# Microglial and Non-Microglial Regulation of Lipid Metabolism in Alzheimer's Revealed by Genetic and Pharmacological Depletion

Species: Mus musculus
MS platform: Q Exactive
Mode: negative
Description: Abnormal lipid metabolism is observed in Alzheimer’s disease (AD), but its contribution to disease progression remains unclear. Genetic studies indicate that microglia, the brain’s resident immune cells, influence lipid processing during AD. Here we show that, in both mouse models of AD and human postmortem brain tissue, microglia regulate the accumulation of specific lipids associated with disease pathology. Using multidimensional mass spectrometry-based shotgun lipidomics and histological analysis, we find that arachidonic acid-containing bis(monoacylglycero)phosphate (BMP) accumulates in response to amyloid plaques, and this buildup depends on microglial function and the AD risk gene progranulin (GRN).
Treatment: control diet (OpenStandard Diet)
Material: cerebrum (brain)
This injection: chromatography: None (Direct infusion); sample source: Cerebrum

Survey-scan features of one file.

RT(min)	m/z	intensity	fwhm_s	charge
3.50	600.254	1.4e4	2	-
3.50	818.951	1.4e4	4	-
3.50	586.494	1.3e4	6	-
3.50	601.360	1.2e4	5	-
3.50	654.289	1.2e4	7	-
3.51	738.506	2.3e4	4	-
3.51	626.542	2.0e4	17	-
3.51	580.961	1.9e4	12	-
3.51	844.560	1.9e4	22	-
3.53	748.524	1.8e4	5	-
3.53	894.444	1.0e4	19	2
3.54	957.786	3.1e4	20	-
3.54	816.529	3.1e4	13	1
3.54	681.472	2.9e4	24	-
3.54	691.526	2.9e4	17	-
3.54	651.386	2.4e4	28	-
3.54	897.208	2.3e4	30	-
3.54	681.354	2.3e4	12	-
3.54	840.528	2.2e4	16	-
3.54	695.411	1.7e4	16	-
3.54	797.546	1.7e4	7	-
3.54	712.369	1.7e4	33	-
3.54	659.276	1.7e4	20	-
3.54	826.455	1.6e4	15	-
3.54	667.346	1.3e4	25	-
3.54	734.953	1.3e4	26	-
3.54	683.468	1.2e4	14	-
3.54	798.482	1.2e4	5	-
3.54	739.438	1.1e4	17	-
3.54	803.516	1.0e4	6	-
3.54	845.563	1.0e4	25	-
3.54	640.263	8.4e3	11	-
3.54	697.356	7.4e3	5	-
3.54	765.651	7.3e3	5	-
3.54	605.381	6.7e3	19	-
3.54	743.539	6.5e3	6	-
3.55	625.292	1.3e4	30	-
3.55	629.489	7.9e3	4	-
3.55	603.437	7.8e3	12	-
3.55	721.860	6.8e3	14	-
